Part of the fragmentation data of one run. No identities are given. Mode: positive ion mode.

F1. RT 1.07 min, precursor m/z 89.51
m/z 77.999 [24%]  87.005 [100%]

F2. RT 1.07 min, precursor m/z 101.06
m/z 82.012 [4%]  82.943 [7%]  83.050 [100%]  83.086 [4%]  89.003 [9%]  101.060 [48%]

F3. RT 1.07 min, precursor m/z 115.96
m/z 75.027 [100%]  88.076 [6%]  92.949 [7%]  93.037 [98%]  115.964 [5%]

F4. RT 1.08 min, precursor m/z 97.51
m/z 76.999 [30%]  79.055 [13%]  79.950 [32%]  86.004 [31%]  86.007 [100%]  88.953 [5%]  90.948 [34%]  95.010 [24%]

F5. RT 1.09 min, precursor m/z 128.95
m/z 83.050 [5%]  83.086 [25%]  87.945 [7%]  88.969 [14%]  90.948 [1%]  93.070 [2%]  101.060 [2%]  105.956 [5%]  111.045 [2%]  111.081 [19%]  114.972 [3%]  116.966 [1%]  123.966 [3%]  128.951 [100%]

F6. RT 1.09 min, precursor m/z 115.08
m/z 78.951 [3%]  79.055 [5%]  87.045 [3%]  90.948 [6%]  91.949 [6%]  96.106 [2%]  97.029 [5%]  97.065 [100%]

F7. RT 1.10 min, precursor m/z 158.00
m/z 78.998 [11%]  97.008 [25%]  106.992 [88%]  111.969 [2%]  125.003 [100%]  158.003 [6%]

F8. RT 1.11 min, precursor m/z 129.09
m/z 83.050 [18%]  83.086 [100%]  87.945 [20%]  88.969 [53%]  89.940 [5%]  93.070 [6%]  101.060 [18%]  105.955 [17%]  111.044 [5%]  111.081 [70%]  111.117 [8%]  114.972 [5%]  123.966 [8%]  129.091 [28%]

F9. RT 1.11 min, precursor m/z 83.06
m/z 80.035 [73%]  83.061 [100%]

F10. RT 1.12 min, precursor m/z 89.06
m/z 76.999 [2%]  77.999 [26%]  86.004 [3%]  86.007 [3%]  87.005 [100%]  89.060 [3%]

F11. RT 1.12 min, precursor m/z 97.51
m/z 76.999 [45%]  77.002 [31%]  78.950 [7%]  79.022 [10%]  79.055 [10%]  79.950 [40%]  86.004 [100%]  86.007 [100%]  88.953 [10%]  90.948 [52%]  95.010 [12%]  95.966 [7%]

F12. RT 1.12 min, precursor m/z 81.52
m/z 79.019 [64%]  79.055 [100%]

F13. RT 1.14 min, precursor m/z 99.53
m/z 76.999 [8%]  78.999 [3%]  79.019 [8%]  79.055 [18%]  80.946 [29%]  81.034 [2%]  81.071 [89%]  81.946 [5%]  83.086 [17%]  86.004 [25%]  87.005 [5%]  88.005 [100%]  95.009 [8%]  97.010 [34%]

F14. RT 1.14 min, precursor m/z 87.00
m/z 77.999 [100%]

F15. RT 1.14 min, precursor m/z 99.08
m/z 77.999 [23%]  79.019 [15%]  79.055 [19%]  80.946 [75%]  81.071 [100%]  87.005 [83%]  88.005 [61%]  90.948 [11%]  96.010 [5%]  97.010 [24%]  99.081 [28%]

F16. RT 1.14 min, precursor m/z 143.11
m/z 83.086 [58%]  90.948 [27%]  97.065 [31%]  97.102 [79%]  101.950 [23%]  113.964 [49%]  114.966 [82%]  117.966 [38%]  118.963 [29%]  120.024 [100%]  125.097 [38%]  128.951 [28%]  132.977 [25%]  143.107 [33%]

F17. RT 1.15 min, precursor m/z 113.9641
m/z 79.055 [4%]  90.948 [100%]  91.058 [8%]  96.081 [2%]  108.959 [5%]  113.964 [42%]

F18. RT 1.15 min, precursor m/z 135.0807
m/z 79.055 [31%]  85.053 [4%]  91.055 [6%]  93.071 [31%]  95.050 [23%]  105.071 [6%]  107.050 [51%]  107.086 [100%]  124.860 [4%]  129.986 [6%]  135.081 [68%]

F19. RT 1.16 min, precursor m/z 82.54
m/z 80.035 [100%]  80.058 [9%]  80.536 [5%]

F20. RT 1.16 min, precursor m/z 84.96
m/z 84.960 [100%]  85.029 [20%]  85.051 [2%]  85.066 [11%]

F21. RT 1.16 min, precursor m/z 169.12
m/z 81.070 [11%]  93.070 [10%]  95.086 [14%]  107.086 [100%]  109.065 [4%]  109.102 [16%]  116.966 [5%]  123.117 [21%]  133.101 [5%]  145.961 [3%]  145.999 [3%]  151.112 [50%]  169.123 [9%]

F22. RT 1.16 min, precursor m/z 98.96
m/z 77.999 [17%]  79.055 [12%]  80.946 [54%]  81.071 [50%]  87.005 [100%]  88.005 [12%]  90.948 [12%]  96.010 [10%]  97.010 [3%]  98.956 [13%]

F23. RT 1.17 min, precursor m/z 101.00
m/z 82.012 [8%]  82.943 [4%]  83.050 [100%]  83.086 [2%]  84.089 [2%]  87.002 [2%]  89.003 [18%]  98.008 [3%]  101.004 [3%]

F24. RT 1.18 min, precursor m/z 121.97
m/z 80.946 [78%]  98.956 [22%]  116.967 [100%]

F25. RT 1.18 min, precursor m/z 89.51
m/z 77.999 [31%]  87.005 [100%]

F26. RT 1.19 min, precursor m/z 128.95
m/z 82.942 [1%]  83.050 [7%]  83.086 [22%]  84.045 [1%]  87.945 [6%]  87.957 [1%]  88.969 [14%]  93.070 [4%]  101.060 [2%]  105.956 [6%]  111.044 [1%]  111.081 [15%]  123.967 [1%]  128.951 [100%]

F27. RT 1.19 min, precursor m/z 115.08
m/z 79.055 [13%]  80.108 [3%]  87.045 [3%]  90.948 [5%]  91.949 [5%]  97.029 [6%]  97.065 [100%]

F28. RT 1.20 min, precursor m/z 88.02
m/z 76.999 [29%]  79.018 [18%]  85.008 [23%]  86.004 [100%]  86.007 [89%]  88.022 [65%]

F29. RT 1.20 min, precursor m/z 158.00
m/z 78.998 [15%]  97.008 [25%]  106.992 [93%]  111.969 [4%]  125.003 [100%]  158.003 [5%]

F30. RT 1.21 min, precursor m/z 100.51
m/z 76.999 [6%]  79.022 [3%]  80.946 [3%]  82.011 [4%]  82.074 [12%]  82.943 [8%]  83.050 [100%]  83.086 [53%]  86.004 [36%]  89.003 [75%]  95.010 [6%]  96.929 [3%]  98.008 [16%]

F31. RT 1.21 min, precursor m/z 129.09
m/z 83.050 [24%]  83.086 [100%]  87.945 [22%]  88.969 [54%]  93.071 [11%]  97.066 [6%]  101.060 [11%]  103.944 [5%]  105.956 [20%]  111.081 [75%]  114.972 [7%]  118.963 [6%]  123.966 [17%]  129.092 [35%]

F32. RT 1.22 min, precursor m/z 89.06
m/z 77.999 [29%]  86.004 [3%]  87.005 [100%]  89.060 [3%]

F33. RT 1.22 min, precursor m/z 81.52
m/z 79.019 [79%]  79.055 [100%]

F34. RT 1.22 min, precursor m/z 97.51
m/z 76.998 [11%]  77.002 [12%]  78.031 [6%]  79.950 [36%]  86.004 [30%]  86.007 [100%]  90.948 [46%]  95.010 [11%]

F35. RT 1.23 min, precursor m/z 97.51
m/z 76.999 [32%]  77.002 [21%]  79.055 [9%]  79.949 [33%]  86.004 [28%]  86.007 [100%]  88.953 [7%]  90.948 [35%]  95.010 [23%]

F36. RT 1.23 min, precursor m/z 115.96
m/z 75.027 [98%]  79.950 [6%]  87.917 [4%]  88.076 [5%]  92.949 [8%]  93.037 [100%]  98.069 [6%]  113.964 [4%]  115.964 [15%]

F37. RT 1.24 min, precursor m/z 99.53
m/z 76.999 [13%]  79.000 [3%]  79.019 [12%]  79.055 [15%]  80.946 [32%]  81.071 [82%]  81.945 [7%]  82.074 [4%]  83.086 [15%]  86.004 [24%]  87.005 [4%]  88.005 [100%]  95.009 [4%]  97.010 [28%]

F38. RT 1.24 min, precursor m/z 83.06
m/z 78.000 [13%]  80.035 [75%]  83.061 [100%]

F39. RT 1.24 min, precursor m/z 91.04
m/z 78.052 [3%]  79.019 [34%]  88.005 [22%]  88.024 [6%]  89.003 [35%]  91.040 [100%]

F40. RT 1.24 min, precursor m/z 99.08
m/z 77.999 [22%]  79.019 [10%]  79.055 [21%]  80.946 [68%]  81.071 [100%]  87.005 [95%]  88.005 [60%]  90.948 [11%]  96.010 [6%]  97.010 [20%]  99.081 [35%]

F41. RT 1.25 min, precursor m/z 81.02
m/z 79.018 [1%]  79.055 [18%]  81.018 [100%]

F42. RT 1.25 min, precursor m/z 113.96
m/z 79.055 [7%]  90.948 [100%]  91.058 [8%]  96.081 [4%]  108.959 [7%]

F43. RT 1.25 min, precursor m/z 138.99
m/z 79.950 [26%]  83.050 [3%]  97.960 [12%]  114.971 [4%]  115.970 [100%]  116.973 [3%]  121.029 [11%]  138.986 [73%]

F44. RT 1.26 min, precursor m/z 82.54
m/z 80.035 [100%]  82.538 [8%]

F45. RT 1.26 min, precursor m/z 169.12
m/z 81.070 [9%]  93.070 [4%]  95.086 [9%]  105.070 [3%]  107.086 [100%]  109.065 [3%]  109.102 [15%]  116.966 [4%]  117.966 [3%]  123.080 [3%]  123.117 [19%]  133.102 [9%]  151.112 [44%]  169.122 [5%]

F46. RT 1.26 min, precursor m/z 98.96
m/z 77.999 [19%]  79.055 [8%]  80.946 [36%]  81.071 [39%]  87.005 [100%]  88.005 [11%]  90.948 [8%]  96.010 [9%]  97.010 [4%]  98.956 [9%]

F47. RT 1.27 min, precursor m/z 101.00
m/z 82.942 [7%]  83.050 [100%]  83.086 [3%]  84.089 [3%]  89.003 [23%]  90.001 [3%]  98.008 [3%]  101.004 [3%]

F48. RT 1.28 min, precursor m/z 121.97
m/z 80.946 [78%]  98.956 [21%]  116.967 [100%]

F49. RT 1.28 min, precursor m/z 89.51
m/z 75.497 [5%]  77.999 [26%]  87.005 [100%]  87.506 [3%]

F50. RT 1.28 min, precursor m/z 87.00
m/z 75.010 [24%]  77.999 [100%]  85.008 [27%]

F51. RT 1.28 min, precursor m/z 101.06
m/z 82.012 [2%]  82.943 [9%]  83.050 [100%]  83.086 [4%]  84.090 [3%]  89.003 [4%]  90.001 [2%]  98.008 [3%]  101.060 [49%]

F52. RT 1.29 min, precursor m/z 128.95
m/z 83.050 [6%]  83.086 [26%]  85.066 [2%]  87.081 [1%]  87.945 [6%]  88.969 [15%]  93.070 [2%]  101.060 [2%]  105.956 [5%]  111.044 [1%]  111.081 [16%]  114.972 [1%]  123.966 [2%]  128.951 [100%]

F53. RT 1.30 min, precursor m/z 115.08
m/z 79.055 [7%]  91.949 [13%]  94.879 [3%]  94.912 [3%]  97.029 [4%]  97.065 [100%]  97.102 [5%]

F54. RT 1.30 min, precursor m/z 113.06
m/z 80.946 [20%]  85.065 [20%]  95.013 [20%]  95.050 [58%]  95.086 [100%]  113.060 [82%]

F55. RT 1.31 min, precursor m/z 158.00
m/z 78.998 [12%]  97.008 [23%]  106.992 [89%]  111.969 [2%]  125.003 [100%]  158.003 [4%]

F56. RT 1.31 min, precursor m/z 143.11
m/z 83.086 [40%]  90.948 [14%]  97.065 [25%]  97.102 [66%]  113.964 [39%]  114.967 [99%]  116.966 [19%]  117.966 [31%]  118.963 [23%]  120.024 [100%]  125.097 [42%]  128.951 [15%]  132.977 [27%]  143.107 [43%]

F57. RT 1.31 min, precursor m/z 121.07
m/z 79.950 [66%]  91.055 [21%]  93.071 [100%]  97.960 [16%]  115.970 [85%]

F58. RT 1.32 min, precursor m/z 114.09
m/z 79.055 [5%]  90.948 [100%]  91.058 [8%]  96.081 [4%]  108.959 [6%]  114.092 [100%]

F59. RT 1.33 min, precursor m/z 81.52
m/z 79.019 [81%]  79.055 [100%]

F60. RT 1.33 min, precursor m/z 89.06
m/z 77.999 [28%]  86.004 [2%]  87.005 [100%]  89.061 [2%]

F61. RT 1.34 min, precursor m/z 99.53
m/z 76.999 [4%]  79.000 [4%]  79.018 [15%]  79.055 [18%]  80.946 [32%]  81.071 [93%]  81.946 [2%]  82.074 [4%]  83.086 [12%]  86.004 [17%]  87.005 [10%]  88.005 [100%]  95.010 [3%]  97.010 [39%]

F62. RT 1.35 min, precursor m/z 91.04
m/z 79.018 [30%]  88.005 [34%]  88.024 [8%]  89.003 [39%]  91.040 [100%]

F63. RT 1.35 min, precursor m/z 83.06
m/z 80.035 [69%]  81.034 [14%]  83.061 [100%]

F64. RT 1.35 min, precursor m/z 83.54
m/z 81.034 [100%]

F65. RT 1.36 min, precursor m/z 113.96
m/z 79.055 [6%]  90.948 [100%]  91.058 [10%]  108.959 [7%]

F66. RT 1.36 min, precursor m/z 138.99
m/z 79.950 [25%]  83.050 [3%]  93.071 [2%]  97.960 [11%]  114.971 [4%]  115.970 [100%]  116.973 [3%]  121.029 [7%]  121.101 [3%]  138.986 [64%]

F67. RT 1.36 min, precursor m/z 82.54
m/z 80.035 [100%]  80.058 [7%]

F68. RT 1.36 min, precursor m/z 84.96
m/z 84.960 [100%]  85.029 [20%]  85.052 [2%]  85.065 [13%]

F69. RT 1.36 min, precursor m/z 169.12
m/z 81.071 [7%]  86.922 [2%]  93.070 [11%]  95.086 [17%]  107.086 [100%]  109.065 [4%]  109.101 [16%]  116.967 [4%]  117.967 [3%]  123.117 [24%]  133.101 [5%]  140.982 [3%]  151.112 [44%]  169.123 [11%]

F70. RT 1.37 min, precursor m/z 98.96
m/z 77.999 [17%]  79.055 [9%]  80.946 [43%]  81.071 [47%]  87.005 [100%]  88.005 [7%]  90.948 [8%]  96.010 [11%]  97.010 [3%]  98.956 [10%]

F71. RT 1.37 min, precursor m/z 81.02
m/z 79.019 [2%]  79.055 [26%]  81.018 [100%]

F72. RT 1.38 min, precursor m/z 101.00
m/z 82.012 [3%]  82.943 [7%]  83.050 [100%]  83.086 [3%]  89.003 [19%]  98.008 [2%]  101.004 [7%]

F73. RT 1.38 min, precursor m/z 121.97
m/z 80.946 [81%]  98.956 [21%]  116.967 [100%]

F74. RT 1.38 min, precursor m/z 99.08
m/z 78.000 [17%]  79.019 [3%]  79.055 [22%]  80.946 [78%]  81.071 [100%]  87.005 [68%]  88.005 [45%]  90.948 [7%]  96.010 [5%]  97.010 [15%]  99.081 [31%]

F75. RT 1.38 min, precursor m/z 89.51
m/z 77.999 [27%]  87.005 [100%]

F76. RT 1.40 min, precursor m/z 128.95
m/z 82.942 [2%]  83.050 [5%]  83.086 [27%]  87.945 [4%]  88.969 [15%]  93.070 [3%]  101.060 [5%]  105.956 [6%]  111.045 [2%]  111.081 [19%]  111.117 [2%]  114.972 [1%]  118.962 [1%]  128.951 [100%]

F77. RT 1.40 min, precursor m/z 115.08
m/z 75.967 [3%]  79.055 [6%]  87.045 [3%]  90.948 [4%]  91.949 [6%]  97.065 [100%]

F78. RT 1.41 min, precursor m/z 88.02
m/z 75.067 [11%]  76.999 [71%]  86.004 [100%]  86.007 [62%]  88.022 [59%]

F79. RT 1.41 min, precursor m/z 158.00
m/z 78.998 [14%]  97.008 [24%]  106.992 [98%]  111.969 [4%]  125.003 [100%]  158.003 [6%]

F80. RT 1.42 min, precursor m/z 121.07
m/z 78.951 [3%]  79.055 [3%]  79.950 [70%]  91.055 [18%]  93.071 [81%]  95.050 [4%]  97.960 [22%]  105.071 [5%]  114.971 [2%]  115.970 [100%]

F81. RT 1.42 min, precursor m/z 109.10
m/z 79.055 [20%]  81.034 [36%]  81.071 [36%]  82.074 [6%]  86.004 [9%]  86.008 [8%]  95.010 [4%]  109.102 [100%]

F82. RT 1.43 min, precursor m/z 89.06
m/z 78.000 [22%]  86.007 [2%]  87.005 [100%]  89.060 [3%]

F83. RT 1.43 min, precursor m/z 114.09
m/z 86.061 [2%]  90.948 [100%]  91.058 [8%]  96.081 [4%]  108.959 [5%]  114.092 [99%]

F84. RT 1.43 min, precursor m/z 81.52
m/z 79.019 [70%]  79.055 [100%]

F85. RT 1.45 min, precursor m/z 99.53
m/z 76.999 [12%]  78.999 [9%]  79.018 [8%]  79.055 [24%]  80.946 [34%]  81.071 [95%]  81.946 [9%]  82.074 [3%]  83.086 [17%]  86.004 [22%]  87.005 [8%]  88.005 [100%]  97.010 [34%]

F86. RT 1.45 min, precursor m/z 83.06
m/z 80.035 [100%]  83.061 [93%]

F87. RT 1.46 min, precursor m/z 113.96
m/z 79.055 [5%]  90.948 [100%]  91.058 [8%]  96.081 [4%]  108.959 [8%]

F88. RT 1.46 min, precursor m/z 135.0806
m/z 79.055 [27%]  84.961 [6%]  89.060 [5%]  91.055 [9%]  93.070 [23%]  95.050 [21%]  107.050 [44%]  107.086 [100%]  135.081 [51%]

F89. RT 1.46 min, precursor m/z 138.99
m/z 79.950 [27%]  83.050 [2%]  93.071 [2%]  97.960 [11%]  114.971 [3%]  115.970 [100%]  116.972 [3%]  121.029 [7%]  121.102 [2%]  138.986 [68%]

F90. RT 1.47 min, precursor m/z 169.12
m/z 81.071 [11%]  91.055 [3%]  93.071 [13%]  95.086 [14%]  107.086 [100%]  109.102 [20%]  116.967 [4%]  117.966 [5%]  123.081 [3%]  123.117 [24%]  133.101 [9%]  140.983 [5%]  151.112 [45%]  169.122 [13%]

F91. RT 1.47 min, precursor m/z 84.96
m/z 82.477 [2%]  84.960 [100%]

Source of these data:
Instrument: Q Exactive
Sample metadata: method: Q Exactive; run type: standard; material: mixture of 137 standard compounds; dose: 1 nM
Dataset: 137 Standarts QE No Background
Accession: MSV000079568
